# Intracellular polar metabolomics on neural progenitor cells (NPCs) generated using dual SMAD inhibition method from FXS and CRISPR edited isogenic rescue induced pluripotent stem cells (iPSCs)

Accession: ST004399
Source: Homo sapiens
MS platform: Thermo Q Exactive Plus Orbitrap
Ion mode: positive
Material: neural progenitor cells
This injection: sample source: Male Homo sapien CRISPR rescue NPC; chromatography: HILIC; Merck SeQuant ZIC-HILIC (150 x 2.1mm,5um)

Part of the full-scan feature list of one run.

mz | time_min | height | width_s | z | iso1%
169.068 | 0.12 | 3.9e4 | 7 | - | -
181.108 | 0.15 | 6.3e4 | 10 | - | -
235.107 | 0.15 | 5.2e4 | 20 | - | -
210.079 | 0.15 | 5.0e4 | 10 | - | -
129.055 | 0.22 | 4.9e4 | 23 | - | -
164.056 | 0.24 | 4.6e4 | 14 | - | -
375.937 | 0.24 | 4.4e4 | 10 | - | -
234.185 | 0.27 | 5.2e4 | 20 | - | -
178.108 | 0.27 | 4.7e4 | 16 | - | -
236.103 | 0.27 | 4.4e4 | 14 | - | -
172.133 | 0.27 | 4.1e4 | 14 | - | -
134.117 | 0.27 | 3.4e4 | 7 | - | -
191.092 | 0.29 | 5.5e4 | 16 | - | -
176.070 | 0.29 | 5.2e4 | 6 | - | -
184.097 | 0.29 | 4.3e4 | 9 | - | -
215.157 | 0.31 | 4.1e4 | 12 | - | -
97.029 | 0.34 | 4.9e4 | 10 | - | -
222.149 | 0.34 | 3.9e4 | 20 | - | -
223.065 | 0.34 | 3.8e4 | 6 | - | -
161.128 | 0.34 | 3.6e4 | 13 | - | -
214.099 | 0.36 | 5.6e4 | 20 | - | -
203.121 | 0.36 | 5.5e4 | 17 | - | -
245.149 | 0.36 | 4.3e4 | 13 | - | -
233.044 | 0.39 | 5.3e4 | 12 | - | -
100.040 | 0.39 | 4.3e4 | 20 | - | -
318.077 | 0.41 | 5.0e4 | 22 | - | -
104.037 | 0.43 | 4.8e4 | 26 | - | -
169.108 | 0.43 | 4.7e4 | 12 | - | -
190.134 | 0.43 | 4.5e4 | 23 | - | -
365.157 | 0.46 | 5.3e4 | 20 | - | -
136.067 | 0.48 | 7.5e4 | 29 | - | -
175.108 | 0.48 | 7.0e4 | 86 | - | -
497.235 | 0.48 | 5.8e4 | 7 | - | -
585.288 | 0.48 | 5.5e4 | 25 | - | -
205.108 | 0.48 | 5.2e4 | 36 | - | -
117.066 | 0.48 | 4.9e4 | 27 | - | -
629.313 | 0.48 | 4.8e4 | 17 | - | -
129.139 | 0.48 | 4.6e4 | 14 | - | -
239.223 | 0.51 | 4.9e4 | 26 | - | -
369.428 | 0.51 | 4.7e4 | 17 | - | -
91.055 | 0.53 | 2.4e5 | 16 | - | -
163.098 | 0.53 | 1.9e5 | 107 | - | -
136.076 | 0.53 | 7.8e4 | 101 | - | -
156.077 | 0.53 | 7.0e4 | 98 | - | -
245.113 | 0.53 | 6.8e4 | 13 | - | -
453.209 | 0.53 | 5.8e4 | 61 | - | -
135.066 | 0.53 | 5.7e4 | 10 | - | -
228.134 | 0.53 | 5.7e4 | 32 | - | -
409.183 | 0.53 | 5.7e4 | 75 | - | -
128.090 | 0.53 | 4.8e4 | 13 | - | -
476.306 | 0.53 | 3.8e4 | 12 | - | -
268.089 | 0.53 | 3.8e4 | 9 | - | -
146.117 | 0.55 | 7.8e4 | 81 | - | -
156.065 | 0.55 | 7.1e4 | 14 | - | -
239.212 | 0.55 | 5.5e4 | 16 | - | -
181.133 | 0.55 | 4.7e4 | 16 | - | -
189.066 | 0.55 | 4.5e4 | 25 | - | -
206.081 | 0.55 | 3.4e4 | 14 | - | -
97.029 | 0.58 | 5.6e4 | 14 | - | -
172.169 | 0.58 | 4.9e4 | 10 | - | -
241.118 | 0.63 | 6.3e4 | 19 | - | -
178.129 | 0.63 | 5.8e4 | 13 | - | -
191.093 | 0.63 | 4.4e4 | 20 | - | -
236.164 | 0.65 | 5.6e4 | 16 | - | -
233.092 | 0.65 | 5.5e4 | 17 | - | -
259.190 | 0.65 | 5.1e4 | 22 | - | -
215.157 | 0.65 | 5.0e4 | 36 | - | -
235.107 | 0.65 | 4.9e4 | 16 | - | -
132.056 | 0.65 | 4.4e4 | 27 | - | -
208.133 | 0.65 | 4.2e4 | 19 | - | -
208.022 | 0.67 | 1.1e5 | 26 | - | -
157.045 | 0.67 | 5.6e4 | 39 | - | -
348.070 | 0.67 | 5.6e4 | 19 | - | -
277.095 | 0.67 | 5.5e4 | 12 | - | -
130.098 | 0.70 | 6.0e4 | 36 | - | -
233.078 | 0.70 | 3.9e4 | 25 | - | -
283.175 | 0.72 | 5.9e4 | 39 | - | -
104.037 | 0.72 | 4.9e4 | 13 | - | -
226.118 | 0.72 | 4.4e4 | 14 | - | -
101.060 | 0.72 | 4.0e4 | 10 | - | -
238.118 | 0.75 | 6.4e4 | 26 | - | -
432.280 | 0.75 | 5.8e4 | 36 | - | -
497.235 | 0.75 | 5.1e4 | 9 | - | -
277.105 | 0.75 | 4.9e4 | 13 | - | -
89.060 | 0.75 | 4.5e4 | 12 | - | -
182.165 | 0.75 | 4.4e4 | 6 | - | -
156.138 | 0.75 | 3.9e4 | 9 | - | -
91.055 | 0.77 | 2.7e5 | 16 | - | -
161.128 | 0.77 | 6.0e4 | 25 | - | -
184.144 | 0.77 | 5.7e4 | 7 | - | -
100.051 | 0.77 | 5.6e4 | 78 | - | -
214.983 | 0.77 | 4.5e4 | 42 | - | -
284.196 | 0.77 | 4.5e4 | 20 | - | -
131.156 | 0.79 | 6.0e4 | 26 | - | -
117.066 | 0.79 | 5.1e4 | 20 | - | -
140.034 | 0.79 | 4.6e4 | 22 | - | -
184.181 | 0.82 | 6.1e4 | 13 | - | -
240.113 | 0.82 | 5.7e4 | 14 | - | -
222.149 | 0.82 | 5.3e4 | 16 | - | -
196.097 | 0.82 | 5.3e4 | 32 | - | -
150.066 | 0.82 | 3.9e4 | 13 | - | -
198.112 | 0.82 | 3.8e4 | 16 | - | -
234.185 | 0.84 | 5.6e4 | 17 | - | -
97.029 | 0.84 | 4.6e4 | 16 | - | -
146.137 | 0.84 | 4.5e4 | 13 | - | -
112.112 | 0.87 | 4.5e4 | 7 | - | -
208.022 | 0.89 | 6.9e4 | 9 | - | -
129.055 | 0.89 | 5.2e4 | 13 | - | -
189.102 | 0.89 | 3.4e4 | 12 | - | -
130.164 | 0.91 | 1.0e5 | 27 | - | -
106.053 | 0.91 | 6.5e4 | 63 | - | -
132.166 | 0.91 | 6.2e4 | 22 | - | -
163.050 | 0.91 | 4.6e4 | 19 | - | -
393.297 | 0.94 | 4.9e4 | 12 | - | -
83.050 | 0.96 | 4.2e4 | 12 | - | -
214.099 | 1.01 | 4.4e4 | 13 | - | -
189.066 | 1.03 | 6.0e4 | 9 | - | -
226.118 | 1.03 | 5.1e4 | 13 | - | -
223.064 | 1.03 | 4.8e4 | 26 | - | -
207.113 | 1.06 | 5.0e4 | 17 | - | -
156.991 | 1.08 | 4.9e4 | 16 | - | -
87.044 | 1.08 | 4.2e4 | 16 | - | -
208.022 | 1.11 | 8.5e4 | 19 | - | -
118.082 | 1.13 | 1.2e5 | 59 | - | -
136.056 | 1.13 | 7.4e4 | 52 | - | -
206.129 | 1.13 | 5.4e4 | 32 | - | -
170.092 | 1.13 | 5.2e4 | 16 | - | -
209.128 | 1.13 | 5.1e4 | 37 | - | -
428.275 | 1.13 | 5.1e4 | 10 | - | -
196.097 | 1.13 | 4.9e4 | 33 | - | -
163.050 | 1.13 | 4.9e4 | 20 | - | -
113.060 | 1.13 | 4.3e4 | 14 | - | -
91.055 | 1.15 | 3.4e5 | 22 | - | -
140.082 | 1.15 | 2.3e5 | 107 | - | -
137.107 | 1.15 | 7.1e4 | 63 | - | -
192.009 | 1.15 | 5.9e4 | 22 | - | -
136.057 | 1.15 | 5.7e4 | 26 | - | -
178.108 | 1.15 | 5.7e4 | 20 | - | -
235.080 | 1.15 | 5.7e4 | 20 | - | -
174.077 | 1.15 | 5.6e4 | 49 | - | -
252.144 | 1.15 | 5.1e4 | 9 | - | -
251.248 | 1.15 | 5.0e4 | 20 | - | -
237.123 | 1.15 | 4.9e4 | 27 | - | -
180.077 | 1.15 | 4.7e4 | 16 | - | -
215.081 | 1.15 | 4.3e4 | 13 | - | -
192.175 | 1.18 | 1.4e5 | 37 | - | -
174.112 | 1.18 | 6.1e4 | 30 | - | -
181.108 | 1.18 | 6.0e4 | 81 | - | -
222.123 | 1.18 | 5.6e4 | 13 | - | -
191.093 | 1.18 | 4.9e4 | 30 | - | -
233.044 | 1.18 | 4.6e4 | 16 | - | -
220.061 | 1.18 | 4.1e4 | 20 | - | -
157.061 | 1.18 | 4.1e4 | 13 | - | -
268.089 | 1.18 | 3.4e4 | 13 | - | -
381.079 | 1.20 | 7.9e4 | 45 | - | -
195.076 | 1.20 | 7.6e4 | 74 | - | -
224.139 | 1.20 | 5.8e4 | 26 | - | -
319.072 | 1.20 | 5.8e4 | 12 | - | -
318.077 | 1.20 | 5.4e4 | 14 | - | -
130.097 | 1.20 | 4.8e4 | 23 | - | -
122.071 | 1.23 | 2.0e5 | 107 | - | -
112.040 | 1.23 | 1.7e5 | 95 | - | -
251.054 | 1.23 | 7.9e4 | 39 | - | -
421.173 | 1.23 | 7.6e4 | 49 | - | -
203.121 | 1.23 | 7.6e4 | 75 | - | -
177.113 | 1.23 | 6.6e4 | 39 | - | -
321.131 | 1.23 | 5.1e4 | 53 | - | -
277.104 | 1.23 | 4.9e4 | 26 | - | -
241.118 | 1.23 | 4.6e4 | 33 | - | -
214.099 | 1.23 | 4.4e4 | 20 | - | -
116.090 | 1.25 | 6.9e4 | 84 | - | -
150.074 | 1.25 | 5.7e4 | 17 | - | -
240.113 | 1.25 | 5.4e4 | 36 | - | -
112.112 | 1.25 | 5.3e4 | 9 | - | -
164.057 | 1.25 | 5.3e4 | 35 | - | -
145.076 | 1.25 | 5.2e4 | 16 | - | -
104.037 | 1.25 | 5.1e4 | 42 | - | -
205.108 | 1.25 | 5.0e4 | 43 | - | -
233.078 | 1.25 | 4.5e4 | 14 | - | -
178.132 | 1.27 | 1.1e5 | 56 | - | -
337.296 | 1.27 | 8.2e4 | 56 | - | -
111.067 | 1.27 | 5.1e4 | 17 | - | -
164.070 | 1.27 | 5.0e4 | 45 | - | -
238.118 | 1.27 | 4.6e4 | 43 | - | -
130.123 | 1.30 | 3.9e5 | 88 | - | -
124.052 | 1.30 | 5.0e4 | 12 | - | -
194.067 | 1.30 | 5.0e4 | 10 | - | -
178.086 | 1.30 | 4.3e4 | 19 | - | -
199.083 | 1.30 | 4.1e4 | 19 | - | -
213.232 | 1.32 | 6.3e4 | 33 | - | -
208.133 | 1.32 | 5.6e4 | 7 | - | -
663.453 | 1.32 | 4.4e4 | 12 | - | -
144.138 | 1.32 | 4.4e4 | 17 | - | -
137.071 | 1.35 | 2.2e5 | 10 | - | -
353.145 | 1.35 | 5.7e4 | 16 | - | -
122.060 | 1.35 | 5.4e4 | 37 | - | -
184.097 | 1.35 | 4.7e4 | 27 | - | -
168.149 | 1.35 | 4.3e4 | 19 | - | -
118.092 | 1.37 | 5.7e4 | 29 | - | -
228.134 | 1.37 | 4.4e4 | 16 | - | -
